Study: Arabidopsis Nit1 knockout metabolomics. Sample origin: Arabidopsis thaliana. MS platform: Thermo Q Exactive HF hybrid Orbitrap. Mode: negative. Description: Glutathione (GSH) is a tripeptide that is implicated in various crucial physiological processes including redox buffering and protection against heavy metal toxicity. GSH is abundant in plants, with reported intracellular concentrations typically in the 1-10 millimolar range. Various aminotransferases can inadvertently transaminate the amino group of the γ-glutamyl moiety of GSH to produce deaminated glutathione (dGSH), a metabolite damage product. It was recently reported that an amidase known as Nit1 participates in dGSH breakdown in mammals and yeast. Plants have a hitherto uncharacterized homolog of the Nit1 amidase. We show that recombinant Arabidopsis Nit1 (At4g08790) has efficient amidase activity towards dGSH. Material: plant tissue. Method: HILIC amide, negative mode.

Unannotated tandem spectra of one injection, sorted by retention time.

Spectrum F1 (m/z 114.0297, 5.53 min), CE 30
mz,intensity
59.024,7
71.024,34
114.030,100

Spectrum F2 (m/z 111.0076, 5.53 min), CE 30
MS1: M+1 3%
mz,intensity
55.018,23
83.013,100
87.051,2
111.008,18

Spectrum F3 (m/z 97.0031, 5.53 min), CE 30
mz,intensity
78.958,19
79.956,41
97.003,100

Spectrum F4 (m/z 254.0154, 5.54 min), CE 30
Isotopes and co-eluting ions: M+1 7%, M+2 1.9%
mz,intensity
61.987,100

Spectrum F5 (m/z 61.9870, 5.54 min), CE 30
mz,intensity
61.987,100

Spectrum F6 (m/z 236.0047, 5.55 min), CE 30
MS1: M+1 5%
mz,intensity
61.987,100
142.998,11

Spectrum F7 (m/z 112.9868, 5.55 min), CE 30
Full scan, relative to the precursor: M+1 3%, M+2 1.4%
mz,intensity
62.934,18
68.994,100
72.992,35
85.028,21

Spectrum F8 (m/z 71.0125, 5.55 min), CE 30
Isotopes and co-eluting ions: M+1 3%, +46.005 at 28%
mz,intensity
53.002,10
68.997,4
71.013,100

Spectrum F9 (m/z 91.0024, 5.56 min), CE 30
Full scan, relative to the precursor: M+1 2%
mz,intensity
57.451,95
63.694,87
64.903,100

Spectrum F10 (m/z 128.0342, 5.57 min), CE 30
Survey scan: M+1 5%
mz,intensity
81.882,1
128.034,100

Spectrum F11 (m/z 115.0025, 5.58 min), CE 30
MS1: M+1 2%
mz,intensity
59.013,13
71.013,100

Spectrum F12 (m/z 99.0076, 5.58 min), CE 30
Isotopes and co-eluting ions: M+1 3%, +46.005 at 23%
mz,intensity
53.002,2
71.013,100
99.007,11

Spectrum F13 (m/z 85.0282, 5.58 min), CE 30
mz,intensity
54.253,63
55.018,100
57.033,75

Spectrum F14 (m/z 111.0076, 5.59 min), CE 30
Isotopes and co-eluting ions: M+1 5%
mz,intensity
55.018,30
83.013,100
111.008,21

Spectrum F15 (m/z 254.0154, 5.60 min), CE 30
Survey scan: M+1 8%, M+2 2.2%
mz,intensity
61.987,100

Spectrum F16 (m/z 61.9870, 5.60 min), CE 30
mz,intensity
61.987,100

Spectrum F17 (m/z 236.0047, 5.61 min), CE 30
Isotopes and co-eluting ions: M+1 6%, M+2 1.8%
mz,intensity
61.987,100
142.998,11

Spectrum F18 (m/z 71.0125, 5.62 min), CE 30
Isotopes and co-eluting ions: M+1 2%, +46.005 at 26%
mz,intensity
53.002,12
60.652,1
68.997,4
71.013,100

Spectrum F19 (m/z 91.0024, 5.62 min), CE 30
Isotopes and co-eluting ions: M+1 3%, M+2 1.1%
mz,intensity
53.239,98
69.033,97
73.594,100
87.316,97

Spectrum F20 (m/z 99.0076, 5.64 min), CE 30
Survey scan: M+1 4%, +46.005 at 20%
mz,intensity
71.013,100
99.008,11

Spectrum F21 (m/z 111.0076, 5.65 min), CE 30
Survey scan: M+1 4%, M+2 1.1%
mz,intensity
55.018,25
83.013,100
111.008,21

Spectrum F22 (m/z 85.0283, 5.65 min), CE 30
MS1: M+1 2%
mz,intensity
55.018,100
75.024,90

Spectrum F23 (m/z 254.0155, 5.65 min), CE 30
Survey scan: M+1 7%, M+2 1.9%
mz,intensity
61.987,100

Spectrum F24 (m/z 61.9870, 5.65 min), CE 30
mz,intensity
61.987,100

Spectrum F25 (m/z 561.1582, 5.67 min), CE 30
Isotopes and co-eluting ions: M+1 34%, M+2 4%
mz,intensity
61.987,100

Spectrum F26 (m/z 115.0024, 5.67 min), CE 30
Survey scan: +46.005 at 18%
mz,intensity
71.013,100
91.302,17
95.432,17
106.578,15

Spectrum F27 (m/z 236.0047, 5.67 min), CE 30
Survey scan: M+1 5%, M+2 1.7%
mz,intensity
61.987,100
142.998,10

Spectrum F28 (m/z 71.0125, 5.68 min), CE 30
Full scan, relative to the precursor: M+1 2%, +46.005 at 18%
mz,intensity
53.002,12
59.977,1
68.997,3
71.013,100

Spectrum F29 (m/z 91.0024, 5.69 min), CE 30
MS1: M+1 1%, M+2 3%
mz,intensity
50.063,75
51.705,76
53.709,86
59.097,74
64.314,88
73.983,100
78.229,79

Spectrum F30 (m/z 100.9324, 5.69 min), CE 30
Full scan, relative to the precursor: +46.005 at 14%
mz,intensity
59.013,6
64.089,4
73.028,9
100.933,100
